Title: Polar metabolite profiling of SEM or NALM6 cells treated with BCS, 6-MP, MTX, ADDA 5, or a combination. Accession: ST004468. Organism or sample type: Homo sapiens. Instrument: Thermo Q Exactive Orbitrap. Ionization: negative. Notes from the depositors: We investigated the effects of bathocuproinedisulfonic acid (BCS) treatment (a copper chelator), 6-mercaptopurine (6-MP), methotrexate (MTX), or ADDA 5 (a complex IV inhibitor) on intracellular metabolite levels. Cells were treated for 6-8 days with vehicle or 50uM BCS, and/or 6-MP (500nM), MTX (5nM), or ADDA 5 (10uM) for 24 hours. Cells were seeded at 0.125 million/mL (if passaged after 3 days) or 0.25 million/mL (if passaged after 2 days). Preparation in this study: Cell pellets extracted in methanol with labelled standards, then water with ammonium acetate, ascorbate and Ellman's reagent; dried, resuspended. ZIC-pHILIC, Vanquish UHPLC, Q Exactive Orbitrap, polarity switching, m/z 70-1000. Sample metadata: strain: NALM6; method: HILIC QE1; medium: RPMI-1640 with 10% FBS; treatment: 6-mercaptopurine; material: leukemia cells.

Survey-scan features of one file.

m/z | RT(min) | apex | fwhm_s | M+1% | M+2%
586.993 | 4.87 | 5.2e6 | 10 | 21 | -
350.010 | 4.87 | 3.9e6 | 3 | - | -
416.947 | 4.87 | 3.7e6 | 8 | - | -
233.030 | 4.87 | 2.9e6 | 5 | - | -
351.012 | 4.87 | 2.8e6 | 11 | - | -
154.981 | 4.87 | 2.0e6 | 18 | - | -
394.909 | 4.87 | 1.7e6 | 5 | - | -
277.944 | 4.87 | 1.1e6 | 8 | - | -
584.977 | 4.87 | 1.1e6 | 7 | - | -
366.987 | 4.87 | 7.5e5 | 6 | - | -
414.088 | 4.87 | 7.4e5 | 8 | - | -
372.958 | 4.87 | 6.6e5 | 12 | - | -
343.967 | 4.87 | 6.5e5 | 8 | - | -
243.061 | 4.87 | 4.5e5 | 5 | - | -
594.979 | 4.89 | 1.7e6 | 10 | - | -
366.971 | 4.89 | 1.2e6 | 31 | 26 | -
426.955 | 4.89 | 6.6e5 | 7 | - | -
272.003 | 4.92 | 5.4e6 | 3 | - | -
233.030 | 4.92 | 4.4e6 | 6 | 10 | -
812.920 | 4.92 | 2.1e6 | 16 | - | -
367.007 | 4.92 | 1.6e6 | 7 | - | -
274.001 | 4.92 | 1.6e6 | 14 | - | -
255.234 | 4.92 | 1.4e6 | 12 | 16 | -
229.083 | 4.92 | 1.1e6 | 8 | - | -
283.265 | 4.92 | 8.4e5 | 8 | - | -
83.025 | 4.92 | 8.0e5 | 6 | - | -
165.067 | 4.92 | 7.0e5 | 10 | - | -
263.998 | 4.92 | 7.0e5 | 6 | - | -
443.096 | 4.92 | 6.3e5 | 6 | - | -
212.075 | 4.92 | 4.8e5 | 40 | - | -
269.039 | 4.94 | 6.6e6 | 6 | - | -
347.043 | 4.94 | 2.2e6 | 10 | - | -
380.987 | 4.94 | 1.4e6 | 11 | - | -
106.996 | 4.95 | 6.4e6 | 5 | - | -
137.105 | 4.95 | 3.6e6 | 14 | - | -
426.938 | 4.95 | 2.4e6 | 11 | - | -
249.062 | 4.95 | 2.4e6 | 8 | - | -
306.020 | 4.95 | 1.6e6 | 5 | - | -
277.996 | 4.95 | 1.3e6 | 4 | - | -
192.030 | 4.95 | 1.0e6 | 5 | - | -
378.971 | 4.95 | 9.8e5 | 5 | - | -
154.997 | 4.95 | 9.7e5 | 5 | - | -
394.757 | 4.95 | 7.8e5 | 4 | - | -
390.038 | 4.95 | 6.2e5 | 5 | - | -
242.176 | 4.95 | 6.2e5 | 13 | - | -
139.005 | 4.95 | 4.7e5 | 6 | - | -
246.975 | 4.95 | 4.6e5 | 4 | - | -
74.025 | 4.97 | 5.6e5 | 10 | - | -
73.017 | 5.00 | 1.8e6 | 8 | - | -
232.974 | 5.03 | 2.3e6 | 3 | - | -
233.982 | 5.03 | 1.3e6 | 3 | - | -
245.982 | 5.03 | 1.2e6 | 3 | - | -
257.971 | 5.03 | 1.1e6 | 3 | - | -
641.945 | 5.05 | 8.6e5 | 8 | - | -
153.031 | 5.05 | 5.4e5 | 34 | - | -
260.993 | 5.08 | 6.4e6 | 5 | - | -
381.982 | 5.08 | 5.7e6 | 6 | 17 | -
586.993 | 5.08 | 5.2e6 | 5 | 24 | -
391.034 | 5.08 | 4.1e6 | 6 | 14 | -
426.938 | 5.08 | 4.0e6 | 5 | 14 | 14
351.012 | 5.08 | 3.5e6 | 5 | 18 | -
152.035 | 5.08 | 2.4e6 | 8 | - | -
306.020 | 5.08 | 2.0e6 | 5 | 17 | -
316.040 | 5.08 | 1.9e6 | 3 | 20 | -
246.024 | 5.08 | 1.5e6 | 3 | - | -
373.022 | 5.08 | 1.2e6 | 5 | - | -
122.025 | 5.08 | 1.2e6 | 24 | - | -
347.043 | 5.08 | 1.1e6 | 6 | - | -
726.994 | 5.08 | 1.1e6 | 6 | - | -
261.967 | 5.08 | 1.1e6 | 6 | - | -
231.983 | 5.08 | 9.0e5 | 6 | - | -
227.005 | 5.08 | 8.6e5 | 5 | - | -
242.176 | 5.08 | 8.5e5 | 4 | - | -
148.044 | 5.08 | 8.4e5 | 14 | - | -
293.176 | 5.08 | 7.6e5 | 7 | - | -
347.026 | 5.08 | 7.3e5 | 5 | - | -
372.958 | 5.08 | 6.5e5 | 8 | - | -
371.875 | 5.08 | 6.1e5 | 5 | - | -
365.975 | 5.08 | 5.9e5 | 6 | - | -
348.996 | 5.08 | 5.0e5 | 6 | - | -
184.979 | 5.08 | 4.9e5 | 14 | - | -
278.013 | 5.08 | 4.7e5 | 5 | - | -
136.040 | 5.11 | 5.2e6 | 14 | - | -
272.003 | 5.11 | 3.8e6 | 3 | - | -
416.947 | 5.11 | 3.5e6 | 5 | 14 | 7
350.010 | 5.11 | 3.2e6 | 8 | - | -
214.072 | 5.11 | 3.2e6 | 6 | - | -
249.062 | 5.11 | 2.9e6 | 5 | - | -
379.979 | 5.11 | 2.7e6 | 6 | - | -
382.966 | 5.11 | 2.2e6 | 8 | 15 | -
154.058 | 5.11 | 2.1e6 | 14 | - | -
380.987 | 5.11 | 2.1e6 | 8 | - | -
395.001 | 5.11 | 1.7e6 | 8 | - | -
106.041 | 5.11 | 1.5e6 | 16 | - | -
367.007 | 5.11 | 1.4e6 | 8 | 16 | -
203.083 | 5.11 | 1.4e6 | 8 | - | -
305.052 | 5.11 | 1.3e6 | 8 | - | -
449.075 | 5.11 | 1.3e6 | 6 | 21 | -
289.038 | 5.11 | 1.2e6 | 3 | - | -
390.038 | 5.11 | 1.0e6 | 6 | - | -
294.994 | 5.11 | 9.8e5 | 5 | - | -
366.987 | 5.11 | 9.8e5 | 5 | - | -
182.995 | 5.11 | 9.6e5 | 8 | - | -
306.967 | 5.11 | 8.6e5 | 5 | - | -
319.004 | 5.11 | 8.2e5 | 5 | - | -
343.967 | 5.11 | 8.2e5 | 5 | - | -
214.120 | 5.11 | 7.4e5 | 8 | - | -
261.062 | 5.11 | 6.7e5 | 5 | - | -
395.941 | 5.11 | 6.6e5 | 8 | - | -
231.051 | 5.11 | 6.2e5 | 4 | - | -
349.014 | 5.11 | 5.7e5 | 3 | - | -
307.001 | 5.11 | 5.6e5 | 7 | - | -
247.046 | 5.11 | 5.6e5 | 6 | - | -
245.031 | 5.11 | 4.9e5 | 3 | - | -
432.921 | 5.11 | 4.8e5 | 6 | - | -
230.067 | 5.11 | 4.6e5 | 5 | - | -
394.909 | 5.11 | 4.5e5 | 5 | - | -
229.987 | 5.16 | 5.1e6 | 3 | - | -
272.003 | 5.16 | 3.4e6 | 3 | - | -
227.005 | 5.16 | 5.1e5 | 3 | - | -
308.982 | 5.24 | 5.7e6 | 3 | - | -
276.988 | 5.24 | 5.6e6 | 3 | - | -
350.976 | 5.24 | 5.4e6 | 4 | - | -
272.003 | 5.24 | 4.6e6 | 4 | - | -
426.938 | 5.24 | 3.5e6 | 4 | 12 | -
391.034 | 5.24 | 3.2e6 | 3 | - | -
245.972 | 5.24 | 2.7e6 | 4 | - | -
350.010 | 5.24 | 2.6e6 | 4 | - | -
416.947 | 5.24 | 2.2e6 | 3 | - | -
351.012 | 5.24 | 2.2e6 | 3 | - | -
382.966 | 5.24 | 1.8e6 | 4 | 17 | -
380.987 | 5.24 | 1.7e6 | 5 | - | -
316.040 | 5.24 | 1.6e6 | 3 | - | -
167.994 | 5.24 | 1.6e6 | 8 | - | -
142.999 | 5.24 | 1.5e6 | 8 | - | -
379.979 | 5.24 | 1.5e6 | 3 | - | -
245.015 | 5.24 | 1.5e6 | 4 | - | -
378.971 | 5.24 | 1.3e6 | 3 | - | -
373.022 | 5.24 | 1.3e6 | 3 | - | -
474.959 | 5.24 | 1.1e6 | 3 | - | -
233.982 | 5.24 | 1.1e6 | 5 | - | -
289.038 | 5.24 | 9.6e5 | 3 | - | -
390.037 | 5.24 | 9.3e5 | 4 | - | -
305.052 | 5.24 | 9.3e5 | 3 | - | -
319.003 | 5.24 | 9.2e5 | 4 | - | -
347.026 | 5.24 | 9.0e5 | 4 | - | -
166.015 | 5.24 | 8.3e5 | 26 | - | -
293.176 | 5.24 | 8.0e5 | 3 | - | -
261.010 | 5.24 | 7.8e5 | 4 | - | -
246.024 | 5.24 | 7.2e5 | 5 | - | -
257.996 | 5.24 | 6.9e5 | 4 | - | -
283.265 | 5.24 | 6.8e5 | 4 | - | -
593.980 | 5.24 | 5.9e5 | 4 | - | -
112.988 | 5.29 | 1.0e6 | 5 | - | -
111.009 | 5.32 | 3.9e6 | 11 | - | -
322.981 | 5.32 | 5.1e5 | 21 | - | -
138.002 | 5.37 | 6.7e6 | 16 | - | -
99.009 | 5.37 | 5.2e6 | 6 | - | -
260.993 | 5.37 | 4.5e6 | 3 | 9 | -
112.954 | 5.37 | 3.8e6 | 10 | - | -
106.996 | 5.37 | 3.6e6 | 10 | - | -
289.038 | 5.37 | 3.4e6 | 3 | 12 | -
382.966 | 5.37 | 3.0e6 | 3 | - | -
350.010 | 5.37 | 2.8e6 | 8 | - | -
144.997 | 5.37 | 2.7e6 | 13 | - | -
373.022 | 5.37 | 2.6e6 | 3 | - | -
316.040 | 5.37 | 2.5e6 | 3 | - | -
379.979 | 5.37 | 2.3e6 | 3 | - | -
351.012 | 5.37 | 1.7e6 | 12 | - | -
306.020 | 5.37 | 1.5e6 | 3 | - | -
305.052 | 5.37 | 1.3e6 | 6 | - | -
302.985 | 5.37 | 1.3e6 | 4 | - | -
363.038 | 5.37 | 1.1e6 | 3 | - | -
378.971 | 5.37 | 1.1e6 | 3 | - | -
474.959 | 5.37 | 1.1e6 | 3 | - | -
249.062 | 5.37 | 9.7e5 | 11 | - | -
261.967 | 5.37 | 9.1e5 | 4 | - | -
594.980 | 5.37 | 8.9e5 | 8 | - | -
377.055 | 5.37 | 8.4e5 | 3 | - | -
288.041 | 5.37 | 8.3e5 | 8 | - | -
390.050 | 5.37 | 7.7e5 | 8 | - | -
284.845 | 5.37 | 7.5e5 | 8 | - | -
242.176 | 5.37 | 7.0e5 | 8 | - | -
284.975 | 5.37 | 6.8e5 | 4 | - | -
398.957 | 5.37 | 6.8e5 | 4 | - | -
141.019 | 5.37 | 6.6e5 | 19 | - | -
192.030 | 5.37 | 6.5e5 | 19 | - | -
293.176 | 5.37 | 6.3e5 | 11 | - | -
182.995 | 5.37 | 6.2e5 | 11 | - | -
247.046 | 5.37 | 6.1e5 | 9 | - | -
186.004 | 5.37 | 6.0e5 | 10 | - | -
171.030 | 5.37 | 5.4e5 | 13 | - | -
372.026 | 5.37 | 5.3e5 | 8 | - | -
120.999 | 5.37 | 5.2e5 | 11 | - | -
294.994 | 5.37 | 5.1e5 | 8 | - | -
449.075 | 5.37 | 5.1e5 | 6 | - | -
291.009 | 5.37 | 5.0e5 | 21 | - | -
428.932 | 5.37 | 4.9e5 | 8 | - | -
111.958 | 5.37 | 4.9e5 | 10 | - | -
201.982 | 5.37 | 4.8e5 | 11 | - | -
274.998 | 5.37 | 4.7e5 | 8 | - | -
286.843 | 5.37 | 4.5e5 | 5 | - | -
272.003 | 5.40 | 6.1e6 | 3 | - | -
229.016 | 5.40 | 1.7e6 | 18 | - | -
214.010 | 5.40 | 5.8e5 | 18 | - | -
246.024 | 5.43 | 1.4e6 | 3 | - | -
255.233 | 5.43 | 1.2e6 | 18 | - | -
394.931 | 5.43 | 1.1e6 | 8 | - | -
384.976 | 5.43 | 6.5e5 | 8 | - | -
139.051 | 5.43 | 5.1e5 | 18 | - | -
229.987 | 5.45 | 6.6e6 | 3 | 17 | 18
138.020 | 5.45 | 6.6e6 | 22 | - | -
245.972 | 5.45 | 5.4e6 | 3 | - | -
350.976 | 5.45 | 4.9e6 | 3 | - | -
426.938 | 5.45 | 4.5e6 | 5 | - | -
277.944 | 5.45 | 3.6e6 | 3 | - | -
135.030 | 5.45 | 3.4e6 | 29 | - | -
273.977 | 5.45 | 2.5e6 | 3 | 13 | 7
416.947 | 5.45 | 2.3e6 | 8 | 16 | -
625.949 | 5.45 | 1.9e6 | 3 | 36 | -
812.921 | 5.45 | 1.7e6 | 10 | 26 | 19
410.961 | 5.45 | 1.7e6 | 3 | - | -
232.974 | 5.45 | 1.5e6 | 3 | - | -
229.977 | 5.45 | 1.5e6 | 3 | - | -
139.989 | 5.45 | 1.2e6 | 13 | - | -
196.979 | 5.45 | 1.1e6 | 13 | - | -
205.987 | 5.45 | 1.1e6 | 14 | - | -
261.981 | 5.45 | 1.1e6 | 5 | - | -
200.018 | 5.45 | 9.5e5 | 13 | - | -
245.981 | 5.45 | 9.2e5 | 4 | - | -
199.010 | 5.45 | 9.2e5 | 13 | - | -
641.945 | 5.45 | 8.4e5 | 5 | - | -
261.967 | 5.45 | 7.4e5 | 5 | - | -
273.006 | 5.45 | 7.2e5 | 6 | - | -
242.982 | 5.45 | 7.2e5 | 10 | - | -
200.998 | 5.45 | 7.0e5 | 45 | - | -
107.991 | 5.45 | 6.9e5 | 13 | - | -
217.987 | 5.45 | 6.6e5 | 6 | - | -
365.976 | 5.45 | 5.9e5 | 3 | - | -
408.060 | 5.45 | 5.8e5 | 5 | - | -
140.982 | 5.45 | 5.6e5 | 13 | - | -
198.015 | 5.45 | 5.5e5 | 18 | - | -
135.986 | 5.45 | 5.4e5 | 10 | - | -
372.958 | 5.45 | 5.1e5 | 6 | - | -
780.949 | 5.48 | 6.3e5 | 11 | - | -
219.015 | 5.48 | 5.3e5 | 16 | - | -
101.025 | 5.53 | 4.2e6 | 22 | - | -
216.015 | 5.53 | 1.8e6 | 11 | - | -
115.004 | 5.53 | 1.7e6 | 34 | - | -
142.015 | 5.53 | 1.4e6 | 30 | - | -
106.041 | 5.53 | 7.4e5 | 6 | - | -
144.030 | 5.53 | 7.0e5 | 26 | - | -
573.032 | 5.53 | 5.6e5 | 8 | - | -
169.008 | 5.53 | 5.6e5 | 39 | - | -
382.966 | 5.56 | 6.0e6 | 3 | 9 | 14
226.997 | 5.56 | 5.5e6 | 3 | 11 | 28
586.993 | 5.56 | 5.4e6 | 5 | 26 | 8
260.993 | 5.56 | 5.0e6 | 3 | 14 | 9
289.038 | 5.56 | 4.8e6 | 3 | 11 | -
123.999 | 5.56 | 4.7e6 | 6 | - | -
373.022 | 5.56 | 4.2e6 | 3 | 16 | -
102.020 | 5.56 | 4.1e6 | 14 | - | -
165.041 | 5.56 | 4.1e6 | 13 | - | -
83.014 | 5.56 | 4.0e6 | 13 | - | -
175.025 | 5.56 | 4.0e6 | 16 | - | -
365.036 | 5.56 | 3.9e6 | 3 | 8 | -
350.010 | 5.56 | 3.7e6 | 3 | - | -
350.993 | 5.56 | 3.6e6 | 3 | 16 | -
187.022 | 5.56 | 3.6e6 | 6 | - | -
245.972 | 5.56 | 3.2e6 | 3 | 8 | 9
124.988 | 5.56 | 3.1e6 | 10 | - | -
364.053 | 5.56 | 2.9e6 | 3 | 23 | -
172.025 | 5.56 | 2.8e6 | 32 | - | -
261.010 | 5.56 | 2.6e6 | 3 | 13 | -
167.994 | 5.56 | 2.5e6 | 6 | - | -
379.979 | 5.56 | 2.5e6 | 3 | - | -
245.015 | 5.56 | 2.5e6 | 3 | - | -
380.987 | 5.56 | 2.4e6 | 4 | - | -
209.031 | 5.56 | 2.3e6 | 10 | - | -
305.052 | 5.56 | 2.2e6 | 3 | - | -
401.057 | 5.56 | 2.2e6 | 3 | 12 | -
306.020 | 5.56 | 2.0e6 | 3 | 15 | -
553.006 | 5.56 | 1.9e6 | 3 | 18 | -
408.048 | 5.56 | 1.8e6 | 4 | - | -
189.004 | 5.56 | 1.8e6 | 6 | - | -
208.986 | 5.56 | 1.6e6 | 11 | - | -
378.971 | 5.56 | 1.5e6 | 3 | - | -
398.957 | 5.56 | 1.4e6 | 4 | - | -
319.004 | 5.56 | 1.4e6 | 4 | - | -
245.031 | 5.56 | 1.3e6 | 3 | - | -
390.049 | 5.56 | 1.3e6 | 3 | - | -
229.977 | 5.56 | 1.2e6 | 5 | - | -
366.987 | 5.56 | 1.2e6 | 3 | - | -
321.047 | 5.56 | 1.2e6 | 4 | - | -
98.743 | 5.56 | 1.1e6 | 6 | - | -
422.005 | 5.56 | 1.1e6 | 3 | - | -
372.026 | 5.56 | 1.1e6 | 3 | - | -
381.981 | 5.56 | 1.1e6 | 3 | 25 | -
247.046 | 5.56 | 1.1e6 | 3 | - | -
381.032 | 5.56 | 9.9e5 | 3 | - | -
288.041 | 5.56 | 9.9e5 | 3 | - | -
355.052 | 5.56 | 9.9e5 | 4 | - | -
543.021 | 5.56 | 9.4e5 | 4 | - | -
277.944 | 5.56 | 8.7e5 | 4 | - | -
335.062 | 5.56 | 8.5e5 | 4 | - | -
161.009 | 5.56 | 7.9e5 | 6 | - | -
303.036 | 5.56 | 7.6e5 | 3 | - | -
371.874 | 5.56 | 7.6e5 | 4 | - | -
349.014 | 5.56 | 7.5e5 | 3 | - | -
335.044 | 5.56 | 7.4e5 | 4 | - | -
525.010 | 5.56 | 7.3e5 | 4 | - | -
338.958 | 5.56 | 7.2e5 | 5 | - | -
458.903 | 5.56 | 7.2e5 | 4 | - | -
565.050 | 5.56 | 7.1e5 | 5 | - | -
337.042 | 5.56 | 7.1e5 | 3 | - | -
259.046 | 5.56 | 7.1e5 | 3 | - | -
263.041 | 5.56 | 7.0e5 | 4 | - | -
146.018 | 5.56 | 6.9e5 | 8 | - | -
231.051 | 5.56 | 6.6e5 | 4 | - | -
185.969 | 5.56 | 6.6e5 | 6 | - | -
593.978 | 5.56 | 6.5e5 | 5 | - | -
254.016 | 5.56 | 6.4e5 | 10 | - | -
199.022 | 5.56 | 6.4e5 | 6 | - | -
474.959 | 5.56 | 6.2e5 | 4 | - | -
284.845 | 5.56 | 6.2e5 | 4 | - | -
323.063 | 5.56 | 6.1e5 | 3 | - | -
181.012 | 5.56 | 6.0e5 | 8 | - | -
365.975 | 5.56 | 5.9e5 | 4 | - | -
407.028 | 5.56 | 5.7e5 | 3 | - | -
460.901 | 5.56 | 5.2e5 | 4 | - | -
243.990 | 5.56 | 5.2e5 | 5 | - | -
201.041 | 5.56 | 5.0e5 | 6 | - | -
389.019 | 5.56 | 5.0e5 | 4 | - | -
261.967 | 5.56 | 5.0e5 | 3 | - | -
248.974 | 5.56 | 5.0e5 | 4 | - | -
294.993 | 5.56 | 4.9e5 | 5 | - | -
295.885 | 5.56 | 4.9e5 | 4 | - | -
248.078 | 5.56 | 4.8e5 | 4 | - | -
346.043 | 5.56 | 4.8e5 | 3 | - | -
425.004 | 5.56 | 4.7e5 | 6 | - | -
210.983 | 5.56 | 4.7e5 | 10 | - | -
292.068 | 5.56 | 4.5e5 | 5 | - | -
73.030 | 5.56 | 4.4e5 | 16 | - | -
599.020 | 5.58 | 5.1e5 | 6 | 22 | -
272.003 | 5.61 | 1.8e6 | 3 | - | -
269.040 | 5.67 | 4.8e6 | 3 | 15 | -
537.010 | 5.67 | 4.3e6 | 3 | - | -
335.017 | 5.67 | 3.2e6 | 3 | - | -
272.003 | 5.67 | 2.8e6 | 3 | - | -
409.044 | 5.67 | 2.4e6 | 3 | - | -
586.993 | 5.67 | 2.4e6 | 3 | 22 | 11
383.048 | 5.67 | 1.9e6 | 3 | - | -
426.938 | 5.67 | 1.7e6 | 3 | - | -
260.993 | 5.67 | 1.5e6 | 3 | - | -
382.966 | 5.67 | 1.3e6 | 3 | - | -
229.987 | 5.67 | 1.2e6 | 3 | - | -
226.997 | 5.67 | 1.2e6 | 3 | - | -
350.994 | 5.67 | 9.5e5 | 3 | - | -
384.976 | 5.67 | 7.9e5 | 3 | - | -
380.987 | 5.67 | 7.1e5 | 3 | - | -
319.004 | 5.67 | 6.8e5 | 4 | - | -
275.980 | 5.67 | 6.7e5 | 4 | - | -
228.994 | 5.67 | 4.8e5 | 3 | - | -
378.971 | 5.67 | 4.7e5 | 5 | - | -
553.006 | 5.67 | 4.7e5 | 3 | 44 | -
269.039 | 5.72 | 5.6e6 | 3 | - | -
308.982 | 5.72 | 1.7e6 | 3 | - | -
276.988 | 5.72 | 1.7e6 | 6 | - | -
116.072 | 5.72 | 1.6e6 | 6 | - | -
382.966 | 5.72 | 1.5e6 | 3 | - | -
229.987 | 5.72 | 1.2e6 | 3 | 12 | -
316.040 | 5.72 | 1.1e6 | 3 | - | -
229.016 | 5.72 | 9.7e5 | 3 | - | -
365.036 | 5.72 | 8.3e5 | 3 | 22 | -
245.031 | 5.72 | 5.9e5 | 3 | - | -
228.994 | 5.72 | 5.0e5 | 3 | - | -
289.038 | 5.72 | 5.0e5 | 3 | - | -
83.025 | 5.75 | 1.2e6 | 21 | - | -
537.010 | 5.77 | 6.7e6 | 3 | 23 | -
383.047 | 5.77 | 3.9e6 | 4 | - | -
87.009 | 5.77 | 3.5e6 | 34 | - | -
409.044 | 5.77 | 3.5e6 | 3 | 14 | 6
390.038 | 5.77 | 3.2e6 | 3 | - | -
426.938 | 5.77 | 3.0e6 | 3 | - | -
382.966 | 5.77 | 2.9e6 | 3 | - | -
226.997 | 5.77 | 2.9e6 | 4 | - | -
276.988 | 5.77 | 2.5e6 | 3 | 11 | 12
586.993 | 5.77 | 2.2e6 | 3 | - | -
316.040 | 5.77 | 2.2e6 | 3 | 16 | -
727.998 | 5.77 | 1.8e6 | 18 | - | -
209.030 | 5.77 | 1.5e6 | 16 | - | -
245.015 | 5.77 | 1.4e6 | 3 | - | -
350.993 | 5.77 | 1.3e6 | 3 | - | -
245.031 | 5.77 | 1.3e6 | 4 | - | -
416.948 | 5.77 | 1.3e6 | 8 | 18 | -
229.987 | 5.77 | 1.3e6 | 4 | - | -
246.024 | 5.77 | 1.2e6 | 3 | - | -
261.010 | 5.77 | 1.2e6 | 3 | - | -
350.009 | 5.77 | 1.1e6 | 3 | - | -
380.986 | 5.77 | 1.1e6 | 4 | - | -
